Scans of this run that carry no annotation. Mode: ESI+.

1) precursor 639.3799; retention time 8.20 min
133.0859  0.164; 177.1122  0.088; 221.1413  0.083; 559.4167  1.000; 560.4191  0.288; 561.4208  0.163; 628.9550  0.156; 629.4554  0.156; 631.4348  0.067; 637.4648  0.260

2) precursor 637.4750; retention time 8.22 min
177.1133  0.140; 215.1153  0.072; 221.1368  0.076; 554.4621  0.236; 555.4670  0.112; 559.4193  0.491; 560.4235  0.115; 628.9551  0.108; 632.4434  0.062; 637.4704  1.000

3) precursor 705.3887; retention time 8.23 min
142.9350  0.018; 239.0775  0.027; 283.1076  0.022; 585.4331  0.149; 586.4361  0.065; 605.4579  0.035; 625.4191  0.018; 626.5223  0.020; 702.5063  0.023; 705.3823  1.000

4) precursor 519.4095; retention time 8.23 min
115.1154  0.262; 173.1520  0.322; 301.2216  0.167; 311.2926  0.346; 510.8935  1.000; 511.3953  0.506; 511.8941  0.217; 513.3708  0.224; 513.8694  0.217; 519.4026  0.778

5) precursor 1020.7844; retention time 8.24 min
159.1367  0.025; 173.1538  0.061; 196.0886  0.022; 231.1960  0.034; 347.2804  0.027; 1003.7502  0.030; 1004.7424  0.025; 1005.7488  0.036; 1017.6656  0.023; 1020.7769  1.000

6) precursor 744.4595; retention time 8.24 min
115.1102  0.062; 173.1541  0.115; 233.1711  0.081; 243.1712  0.074; 261.2068  0.072; 629.4602  0.154; 647.4678  1.000; 648.4724  0.467; 649.4769  0.071; 650.4774  0.064

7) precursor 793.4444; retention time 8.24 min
283.1054  0.046; 629.4335  0.045; 673.4852  0.217; 674.4904  0.085; 675.4905  0.055; 689.4614  0.048; 691.4857  0.054; 692.4972  0.131; 693.5040  0.094; 793.4341  1.000

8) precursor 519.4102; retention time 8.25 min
115.1124  0.287; 117.0909  0.195; 173.1530  0.497; 231.1938  0.212; 510.8917  1.000; 511.3944  0.697; 511.8911  0.221; 513.3677  0.554; 513.8694  0.207; 519.4042  0.744

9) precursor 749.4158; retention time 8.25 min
173.1552  0.117; 214.1587  0.054; 231.1953  0.086; 269.7216  0.050; 298.7346  0.048; 357.2915  0.055; 629.4608  0.328; 630.4704  0.135; 743.5580  0.049; 749.4059  1.000

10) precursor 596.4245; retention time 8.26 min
102.0710  0.111; 584.9229  0.146; 585.4214  0.252; 587.3857  0.102; 587.9234  0.096; 593.4406  0.748; 593.9396  1.000; 594.4474  0.688; 594.7772  0.105; 596.4189  0.854

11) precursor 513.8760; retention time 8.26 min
115.1111  0.403; 173.1531  1.000; 175.1315  0.200; 214.1535  0.282; 231.1937  0.324; 241.1990  0.178; 269.7204  0.163; 510.8901  0.203; 511.3893  0.311; 511.8937  0.152

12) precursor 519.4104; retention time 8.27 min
115.1122  0.155; 173.1533  0.297; 231.1937  0.119; 298.7375  0.131; 510.8914  1.000; 511.3940  0.592; 511.8931  0.214; 513.3677  0.279; 513.8737  0.185; 519.4044  0.675

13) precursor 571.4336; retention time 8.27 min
133.0858  0.092; 177.1100  0.069; 436.7771  0.063; 513.3793  0.047; 539.4881  0.061; 562.9105  0.174; 563.4149  0.146; 563.9189  0.099; 565.3785  0.063; 571.4301  1.000

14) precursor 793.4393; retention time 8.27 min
195.0600  0.057; 327.2123  0.052; 523.4753  0.055; 629.4795  0.062; 673.4834  0.267; 674.4955  0.151; 692.4974  0.060; 693.5101  0.116; 791.5703  0.075; 793.4351  1.000

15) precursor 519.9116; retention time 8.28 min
115.1113  0.234; 173.1534  0.311; 231.1947  0.355; 269.7167  0.253; 510.8921  1.000; 511.3936  0.808; 511.8951  0.367; 513.3707  0.486; 513.8718  0.274; 519.9039  0.589

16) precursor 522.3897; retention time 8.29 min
115.1119  0.249; 173.1544  0.719; 231.1961  0.232; 510.8931  0.626; 511.3943  0.473; 513.3693  0.620; 513.8705  0.332; 519.4038  0.525; 519.9068  0.419; 522.3848  1.000

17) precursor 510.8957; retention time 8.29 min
115.1123  0.688; 117.0933  0.259; 173.1529  1.000; 175.1340  0.256; 231.1943  0.571; 233.1726  0.322; 243.1740  0.243; 269.7198  0.379; 291.2158  0.262; 510.8902  0.751

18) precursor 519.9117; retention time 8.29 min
115.1119  0.280; 117.0919  0.165; 173.1538  0.486; 231.1940  0.230; 510.8910  1.000; 511.3932  0.730; 511.8937  0.174; 513.3708  0.330; 513.8730  0.196; 519.9085  0.459

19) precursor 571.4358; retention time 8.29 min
309.2804  0.129; 528.0052  0.139; 555.4155  0.158; 562.9154  0.421; 563.4271  0.253; 564.4263  0.144; 565.4049  0.183; 569.0819  0.134; 569.3917  0.168; 571.4288  1.000

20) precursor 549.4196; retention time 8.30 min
133.0871  0.084; 141.1138  0.075; 177.1127  0.088; 531.5059  0.070; 540.9012  0.316; 541.4044  0.248; 543.3792  0.177; 543.8782  0.124; 547.4189  0.073; 549.4162  1.000

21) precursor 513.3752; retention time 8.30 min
115.1103  0.248; 117.0904  0.293; 173.1524  1.000; 174.1542  0.157; 175.1340  0.323; 185.1311  0.200; 214.1572  0.131; 231.1959  0.379; 233.1722  0.333; 347.2809  0.197

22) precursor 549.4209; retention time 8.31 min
102.0678  0.080; 133.0843  0.123; 164.0955  0.061; 540.9017  0.227; 541.4052  0.225; 541.9135  0.066; 543.3762  0.066; 546.4182  0.066; 547.4327  0.088; 549.4141  1.000

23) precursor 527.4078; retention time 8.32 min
133.0882  0.113; 494.3897  0.084; 518.8862  0.715; 519.3910  0.272; 519.8903  0.202; 521.3717  0.159; 524.3619  0.298; 524.8642  0.330; 525.3649  0.194; 527.4019  1.000

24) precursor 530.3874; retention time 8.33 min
248.0547  0.190; 392.7561  0.254; 518.8877  0.548; 519.3956  0.687; 519.8880  0.270; 521.3668  0.322; 527.4023  1.000; 527.9014  0.925; 528.4074  0.353; 530.3815  0.671

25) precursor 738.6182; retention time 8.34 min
145.1225  1.000; 217.1804  0.530; 218.1842  0.103; 289.2382  0.459; 290.2391  0.178; 361.2913  0.103; 600.4354  0.079; 721.5807  0.128; 722.5825  0.150; 736.5452  0.083

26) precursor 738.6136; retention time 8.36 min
126.0883  0.077; 145.1217  1.000; 217.1814  0.359; 289.2350  0.431; 290.2331  0.122; 361.2948  0.114; 433.3432  0.160; 505.4160  0.120; 721.5782  0.194; 738.6056  0.261

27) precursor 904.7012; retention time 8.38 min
117.0906  0.048; 177.1111  0.053; 255.2232  0.051; 303.0823  0.048; 366.1434  0.055; 387.0334  0.065; 455.1762  0.051; 887.6732  0.078; 902.6906  0.062; 904.6917  1.000

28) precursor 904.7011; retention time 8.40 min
111.1192  0.043; 131.0750  0.043; 177.1143  0.078; 264.9962  0.048; 363.1898  0.050; 651.4083  0.045; 887.6744  0.078; 900.7227  0.045; 902.6165  0.045; 904.6919  1.000

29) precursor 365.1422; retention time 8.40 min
175.1008  0.559; 336.8961  0.559; 343.1835  0.706; 363.2390  1.000

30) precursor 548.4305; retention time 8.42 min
173.1544  0.322; 231.1965  0.146; 269.7155  0.139; 298.7393  0.105; 539.9130  0.894; 540.4163  0.549; 540.9142  0.126; 542.3868  0.174; 542.8985  0.170; 548.4272  1.000

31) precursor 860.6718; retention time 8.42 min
96.0892  0.036; 133.0865  0.120; 216.1401  0.039; 310.2825  0.035; 470.3432  0.036; 665.1193  0.041; 746.4957  0.044; 843.6303  0.100; 844.6367  0.047; 860.6644  1.000

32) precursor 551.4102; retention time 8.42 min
173.1536  0.356; 272.1978  0.242; 539.9119  0.601; 540.4128  0.511; 540.9164  0.495; 542.3922  0.629; 548.4277  0.536; 548.9265  0.808; 549.4329  0.783; 551.4043  1.000

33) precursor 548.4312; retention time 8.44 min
115.1133  0.177; 173.1533  0.251; 231.1951  0.105; 298.7383  0.130; 539.9112  0.885; 540.4138  0.681; 540.9171  0.163; 542.3875  0.242; 542.8917  0.167; 548.4248  1.000

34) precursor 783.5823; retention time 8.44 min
115.1112  0.105; 233.1771  0.102; 393.2947  1.000; 394.2978  0.157; 395.2993  0.097; 413.2635  0.484; 414.2715  0.141; 781.0916  0.120; 781.5990  0.097; 783.5823  0.204

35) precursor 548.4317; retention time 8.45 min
115.1112  0.143; 173.1528  0.263; 231.1933  0.130; 298.7379  0.110; 539.9126  0.739; 540.4144  0.393; 540.9148  0.141; 542.3894  0.176; 542.8923  0.141; 548.4257  1.000

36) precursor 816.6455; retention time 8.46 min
133.0855  0.072; 265.1610  0.090; 292.1958  0.064; 341.8953  0.069; 386.3881  0.064; 429.2331  0.087; 799.6100  0.215; 800.6337  0.069; 814.6091  0.074; 816.6409  1.000

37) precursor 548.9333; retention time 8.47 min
115.1121  0.181; 173.1543  0.403; 231.1946  0.124; 269.7177  0.144; 539.9127  1.000; 540.4135  0.575; 540.9148  0.246; 542.3898  0.310; 542.8901  0.168; 548.9276  0.970

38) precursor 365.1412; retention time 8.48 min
163.0783  1.000; 171.1335  0.586; 212.2438  0.724; 226.0396  0.655; 252.8781  0.690; 289.2838  0.724; 363.2937  0.448

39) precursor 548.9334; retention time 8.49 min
115.1115  0.199; 173.1529  0.330; 231.1945  0.100; 269.7212  0.111; 539.9136  1.000; 540.4168  0.469; 540.9155  0.194; 542.3903  0.303; 542.8907  0.167; 548.9293  0.563

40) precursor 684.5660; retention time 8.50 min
101.0560  0.081; 177.1200  0.078; 320.7318  0.106; 341.3390  0.095; 385.3590  0.078; 415.2663  0.084; 539.2943  0.086; 667.5279  0.356; 668.5363  0.145; 684.5610  1.000

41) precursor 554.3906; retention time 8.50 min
173.1531  0.201; 214.1545  0.097; 542.3928  0.108; 542.8920  0.305; 543.3958  0.193; 550.9030  0.771; 551.4057  1.000; 551.9045  0.660; 552.4034  0.137; 554.3849  0.391

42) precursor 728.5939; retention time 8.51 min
177.1094  0.104; 272.1806  0.045; 283.2026  0.043; 337.0997  0.096; 338.1035  0.045; 342.3589  0.055; 711.5640  0.229; 712.5684  0.218; 713.5630  0.048; 728.5864  1.000

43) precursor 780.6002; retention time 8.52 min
115.1111  0.152; 157.1226  0.093; 173.1518  0.297; 209.1503  0.056; 289.2425  0.077; 553.3883  0.058; 602.3166  0.058; 778.4764  0.124; 778.5713  0.079; 780.5912  1.000

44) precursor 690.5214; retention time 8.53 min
95.0475  0.163; 122.1019  0.193; 135.1185  0.163; 177.0979  0.193; 221.1435  0.163; 338.1049  0.163; 360.9538  0.163; 365.1359  0.259; 686.5750  0.385; 690.5174  1.000

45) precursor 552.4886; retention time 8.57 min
133.0848  0.263; 177.1091  0.114; 214.1528  0.149; 243.1725  0.135; 283.1750  0.443; 284.1771  0.162; 385.3722  0.143; 535.4570  1.000; 536.4592  0.607; 552.4844  0.475

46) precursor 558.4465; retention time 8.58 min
91.0567  0.064; 137.0622  0.058; 226.9464  0.058; 227.2018  0.058; 255.2338  0.101; 330.2438  0.061; 365.1740  0.058; 417.9723  0.058; 468.2226  0.061; 558.4407  1.000

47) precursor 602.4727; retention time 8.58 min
91.0548  0.151; 117.0648  0.157; 227.1951  0.157; 269.2463  0.217; 285.1868  0.139; 313.2664  0.145; 423.9359  0.145; 599.4454  0.205; 599.5317  0.169; 602.4701  1.000

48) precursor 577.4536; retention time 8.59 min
173.1519  0.154; 214.1571  0.126; 233.1745  0.071; 298.7364  0.111; 568.9346  0.391; 569.4368  0.273; 569.9416  0.199; 571.4019  0.086; 575.4240  0.081; 577.4471  1.000

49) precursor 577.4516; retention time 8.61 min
117.0900  0.094; 173.1526  0.143; 175.1337  0.084; 231.1953  0.075; 298.7389  0.080; 568.9330  0.478; 569.4393  0.370; 569.9366  0.238; 571.4080  0.127; 577.4464  1.000

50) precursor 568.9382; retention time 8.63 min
115.1106  0.429; 117.0903  0.223; 173.1544  0.769; 174.1548  0.245; 175.1334  0.245; 231.1950  0.296; 233.1748  0.272; 269.7170  0.283; 270.2191  0.231; 568.9323  1.000

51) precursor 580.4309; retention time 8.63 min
173.1529  0.228; 568.9317  0.242; 569.4352  0.400; 569.9365  0.259; 571.4114  0.297; 571.9103  0.206; 577.4482  0.623; 577.9506  1.000; 578.4517  0.442; 580.4269  0.964

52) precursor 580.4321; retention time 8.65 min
115.1118  0.178; 173.1535  0.334; 568.9339  0.356; 569.4340  0.327; 571.4111  0.191; 571.9109  0.193; 577.4465  0.766; 577.9474  0.764; 578.4503  0.430; 580.4262  1.000

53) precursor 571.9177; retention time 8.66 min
115.1109  0.289; 117.0891  0.293; 173.1540  1.000; 231.1933  0.302; 243.1743  0.287; 269.7166  0.331; 568.9339  0.636; 569.4342  0.821; 569.9359  0.432; 571.9141  0.320

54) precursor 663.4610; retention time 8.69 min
251.0479  0.187; 327.0784  0.666; 383.1406  0.513; 384.1408  0.138; 439.2018  0.248; 496.2664  0.095; 607.3942  0.302; 660.5597  0.104; 661.4456  0.098; 663.4543  1.000

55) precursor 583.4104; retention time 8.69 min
173.1532  0.167; 231.1941  0.093; 571.4138  0.180; 571.9138  0.177; 572.4112  0.149; 579.9260  0.772; 580.4261  1.000; 580.9289  0.841; 581.4288  0.233; 583.4056  0.370

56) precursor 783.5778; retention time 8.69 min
115.1120  0.151; 116.1132  0.036; 117.0909  0.091; 173.1532  0.167; 289.2383  0.043; 772.0794  0.036; 780.5934  0.774; 781.0963  1.000; 781.5963  0.399; 783.5735  0.691

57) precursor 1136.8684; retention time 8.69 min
115.1122  0.077; 117.0898  0.059; 173.1540  0.085; 231.1985  0.067; 289.2307  0.035; 624.3296  0.039; 663.4716  0.042; 675.2686  0.040; 1134.8401  0.039; 1136.8562  1.000

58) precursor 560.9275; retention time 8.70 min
115.1102  0.333; 117.0917  0.352; 141.1117  0.202; 173.1539  1.000; 175.1338  0.487; 231.1964  0.225; 233.1764  0.442; 291.2148  0.337; 349.2581  0.202; 407.3031  0.180

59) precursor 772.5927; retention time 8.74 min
115.1122  0.357; 117.0893  0.243; 173.1542  0.817; 174.1575  0.222; 231.1928  0.296; 232.1926  0.183; 233.1766  0.248; 301.2184  0.191; 327.7600  0.274; 772.5858  1.000

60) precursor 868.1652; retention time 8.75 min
103.0737  0.133; 115.1125  0.158; 117.0900  0.188; 173.1519  0.569; 174.1502  0.120; 231.1982  0.145; 233.1760  0.154; 856.5209  0.120; 865.7059  0.145; 868.1536  1.000

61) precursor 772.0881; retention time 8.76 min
115.0750  0.158; 117.0911  0.166; 173.1526  0.353; 231.1954  0.421; 233.1748  0.324; 269.7195  0.248; 298.7375  0.151; 472.8590  0.162; 686.4561  0.191; 772.0794  1.000

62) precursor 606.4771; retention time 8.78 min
115.1123  0.250; 173.1526  0.514; 227.1981  0.286; 233.1722  0.257; 283.2640  0.257; 327.7711  0.329; 597.9554  1.000; 598.4529  0.550; 598.9623  0.479; 600.4301  0.336

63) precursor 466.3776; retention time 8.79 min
127.1488  0.081; 153.1278  0.074; 155.0453  0.099; 175.1400  0.095; 198.1124  0.085; 221.1406  0.074; 321.1735  0.074; 385.0570  0.081; 463.2242  0.074; 466.3741  1.000

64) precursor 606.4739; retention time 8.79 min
115.1113  0.065; 117.0917  0.086; 173.1534  0.129; 231.2014  0.081; 269.7199  0.098; 597.9559  0.289; 598.4554  0.305; 598.9628  0.100; 600.4366  0.125; 606.4691  1.000

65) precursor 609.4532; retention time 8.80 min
115.1123  0.239; 117.0915  0.119; 173.1529  0.330; 597.9539  0.274; 598.4548  0.394; 598.9620  0.175; 606.4667  1.000; 606.9710  0.998; 607.4696  0.547; 609.4456  0.895

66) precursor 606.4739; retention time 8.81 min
115.1116  0.051; 117.0915  0.097; 173.1541  0.108; 214.1553  0.026; 231.1950  0.043; 597.9542  0.196; 598.4549  0.171; 598.9575  0.072; 600.4348  0.040; 606.4683  1.000

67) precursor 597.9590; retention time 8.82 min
115.1113  0.259; 141.1130  0.259; 173.1541  0.307; 174.1567  0.193; 233.1713  0.232; 243.1745  0.135; 298.7397  0.226; 299.2396  0.151; 327.7595  0.223; 597.9547  1.000

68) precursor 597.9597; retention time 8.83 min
115.1129  0.356; 117.0885  0.310; 173.1523  0.683; 175.1308  0.197; 231.1938  0.562; 233.1727  0.221; 269.7194  0.409; 298.7377  0.380; 327.7581  0.209; 597.9559  1.000

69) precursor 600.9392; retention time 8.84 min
115.1109  0.481; 173.1531  1.000; 214.1555  0.281; 231.1950  0.357; 233.1737  0.320; 272.1946  0.307; 597.9536  0.397; 598.4532  0.608; 598.9578  0.685; 600.9332  0.288

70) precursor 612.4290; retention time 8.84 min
173.1522  0.136; 214.1569  0.086; 600.4325  0.123; 600.9321  0.105; 601.4370  0.130; 608.9464  1.000; 609.4475  0.899; 609.9489  0.811; 610.4510  0.329; 612.4254  0.466

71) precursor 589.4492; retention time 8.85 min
115.1107  0.399; 117.0910  0.571; 173.1524  1.000; 174.1397  0.246; 175.1325  0.592; 231.1942  0.553; 233.1752  0.645; 289.2356  0.225; 291.2175  0.278; 587.4310  0.154

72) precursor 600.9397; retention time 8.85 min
115.1105  0.497; 117.0906  0.252; 173.1523  0.936; 231.1957  0.570; 243.1743  0.297; 269.7173  0.297; 327.7610  0.257; 597.9556  1.000; 598.4570  0.998; 598.9576  0.319

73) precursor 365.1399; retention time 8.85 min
363.2138  0.032; 365.1364  1.000

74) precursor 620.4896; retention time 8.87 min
173.1502  0.224; 608.4119  0.080; 609.9212  0.085; 612.9709  0.116; 616.9310  0.167; 617.4384  0.442; 617.5054  0.095; 617.9275  0.301; 618.4367  0.177; 620.4857  1.000

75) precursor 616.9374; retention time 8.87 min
173.1541  0.222; 233.1732  0.148; 318.2216  0.115; 608.4080  0.198; 608.9180  0.313; 609.9131  0.177; 611.9771  0.206; 613.4272  0.136; 614.4272  0.140; 616.9339  1.000

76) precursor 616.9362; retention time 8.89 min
173.1486  0.127; 231.1974  0.101; 309.2064  0.108; 608.4161  0.103; 608.9153  0.101; 609.9402  0.115; 611.9656  0.136; 612.9147  0.099; 613.4286  0.089; 616.9330  1.000

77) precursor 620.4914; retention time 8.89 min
173.1544  0.525; 611.9716  0.347; 612.4803  0.376; 616.9281  0.832; 617.4314  0.901; 617.4754  0.713; 617.8030  0.475; 617.9417  1.000; 618.4258  0.713; 618.9494  0.663

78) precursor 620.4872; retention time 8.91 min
233.1746  0.206; 609.4146  0.181; 612.4771  0.214; 616.9244  0.420; 617.4293  0.416; 617.9353  0.269; 618.4479  0.227; 618.5234  0.151; 618.9520  0.181; 620.4809  1.000

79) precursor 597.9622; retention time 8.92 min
115.1110  0.301; 117.0913  0.141; 173.1546  0.548; 231.1942  0.392; 243.1763  0.221; 269.7188  0.208; 270.2200  0.167; 298.7395  0.290; 301.2198  0.145; 597.9540  1.000

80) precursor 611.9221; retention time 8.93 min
115.1115  0.075; 173.1550  0.071; 214.1547  0.056; 301.2206  0.062; 600.4316  0.106; 600.9368  0.073; 608.9460  1.000; 609.4464  0.764; 609.9481  0.409; 611.9240  0.552

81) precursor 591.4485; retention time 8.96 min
115.1124  0.191; 117.0905  0.154; 231.1990  0.084; 272.7021  0.087; 295.1805  0.114; 448.3598  0.094; 581.4202  0.094; 589.4064  0.127; 589.4465  0.090; 591.4437  1.000

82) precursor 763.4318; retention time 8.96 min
231.1527  0.142; 255.2257  0.221; 284.2652  0.127; 643.4738  0.352; 644.4786  0.296; 662.4756  0.150; 760.5081  0.109; 760.8387  0.116; 761.4969  0.191; 763.4239  1.000

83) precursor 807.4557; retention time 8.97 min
117.0904  0.130; 171.1454  0.100; 175.1329  0.141; 364.0121  0.104; 394.4017  0.097; 687.4966  0.167; 688.4906  0.123; 689.5096  0.108; 802.0908  0.145; 807.4506  1.000

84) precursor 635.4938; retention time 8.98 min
115.1111  0.094; 117.0892  0.153; 173.1504  0.128; 231.1917  0.104; 250.2106  0.089; 626.9705  0.301; 627.4810  0.141; 627.9954  0.109; 629.9330  0.089; 635.4866  1.000

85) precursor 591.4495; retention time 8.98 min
121.0387  0.070; 173.1535  0.102; 255.2335  0.079; 307.1808  0.085; 338.2291  0.076; 575.4882  0.079; 587.7482  0.076; 588.0905  0.088; 589.4868  0.155; 591.4461  1.000

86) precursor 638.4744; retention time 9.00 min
115.1127  0.135; 117.0898  0.126; 173.1535  0.097; 626.9730  0.136; 627.4741  0.188; 629.4520  0.136; 635.4891  0.715; 635.9923  1.000; 636.4918  0.368; 638.4705  0.914

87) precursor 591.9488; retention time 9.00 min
97.0996  0.615; 200.1325  0.615; 209.1506  0.590; 225.1680  0.590; 231.1954  1.000; 256.2377  0.923; 313.2702  0.667; 330.2441  0.615; 369.2891  0.590; 407.3149  0.846

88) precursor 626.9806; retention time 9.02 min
115.1117  0.232; 173.1539  0.386; 175.1310  0.293; 231.1949  0.350; 233.1754  0.337; 269.7184  0.329; 270.2185  0.236; 289.2362  0.203; 299.7395  0.203; 626.9766  1.000

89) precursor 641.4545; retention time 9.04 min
115.1121  0.045; 173.1525  0.081; 629.4542  0.076; 629.9508  0.093; 630.4504  0.040; 637.9659  0.836; 638.4686  1.000; 638.9669  0.440; 639.4692  0.195; 641.4464  0.271

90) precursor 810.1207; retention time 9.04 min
115.1112  0.138; 173.1515  0.283; 230.9291  0.088; 270.2193  0.088; 289.2277  0.092; 448.2800  0.088; 640.9565  0.126; 806.5655  0.119; 807.0198  0.103; 810.1146  1.000

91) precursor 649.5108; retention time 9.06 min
115.1148  0.127; 175.1322  0.124; 191.0215  0.084; 337.1085  0.165; 637.9352  0.119; 645.9434  0.220; 646.4517  0.223; 646.9496  0.213; 647.4715  0.114; 649.5032  1.000

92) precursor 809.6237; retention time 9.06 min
117.0929  0.172; 173.1553  0.163; 216.1751  0.100; 231.1913  0.135; 233.1676  0.094; 590.4360  0.132; 640.4404  0.135; 807.5058  0.097; 808.0311  0.113; 809.6124  1.000

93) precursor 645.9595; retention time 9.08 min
115.1133  0.582; 117.0904  0.672; 135.1174  0.627; 173.1578  0.597; 637.4399  0.925; 637.9317  0.537; 638.4441  0.508; 641.9462  0.836; 642.4572  1.000; 643.4749  0.880

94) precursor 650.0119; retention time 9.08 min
117.0899  0.163; 173.1525  0.258; 337.1051  0.136; 638.4471  0.212; 641.4892  0.155; 646.4503  0.421; 646.9537  0.447; 647.4486  0.178; 648.4365  0.633; 650.0093  1.000

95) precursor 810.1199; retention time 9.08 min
115.0734  0.108; 115.1116  0.213; 117.0901  0.155; 173.1527  0.329; 175.1305  0.108; 231.1997  0.130; 233.1732  0.097; 640.4381  0.080; 807.8844  0.088; 810.1135  1.000

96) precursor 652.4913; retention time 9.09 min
173.1573  0.087; 626.9871  0.082; 627.4725  0.121; 649.4354  0.208; 649.5026  0.950; 649.9432  0.107; 650.0043  1.000; 650.4482  0.158; 650.5059  0.669; 652.4835  0.384

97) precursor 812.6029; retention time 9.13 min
115.1103  0.097; 117.0910  0.127; 173.1537  0.146; 231.1947  0.086; 234.1821  0.081; 291.2169  0.061; 809.6144  0.889; 810.1172  1.000; 810.6191  0.519; 812.5930  0.757

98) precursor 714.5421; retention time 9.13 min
117.0942  0.117; 157.1230  0.145; 309.2262  0.105; 640.9475  0.133; 712.0031  0.157; 712.1469  0.169; 712.4980  0.286; 712.6882  0.133; 712.9642  0.121; 714.5412  1.000

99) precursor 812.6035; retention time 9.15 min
115.1115  0.108; 117.0908  0.085; 173.1544  0.135; 233.1741  0.052; 429.2929  0.038; 801.0974  0.046; 809.6160  1.000; 810.1165  0.918; 810.6191  0.643; 812.5957  0.432

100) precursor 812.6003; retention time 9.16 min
115.1123  0.100; 117.0908  0.092; 173.1534  0.203; 175.1304  0.070; 231.1956  0.099; 233.1731  0.051; 809.6138  0.791; 810.1140  1.000; 810.6171  0.802; 812.5928  0.738

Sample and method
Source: Homo sapiens
Mass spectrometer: maXis
Preparation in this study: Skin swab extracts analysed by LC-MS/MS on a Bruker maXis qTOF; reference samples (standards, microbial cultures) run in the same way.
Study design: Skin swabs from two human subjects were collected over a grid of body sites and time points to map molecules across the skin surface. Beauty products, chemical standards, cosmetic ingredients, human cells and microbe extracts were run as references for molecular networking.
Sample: material: skin swab
Project: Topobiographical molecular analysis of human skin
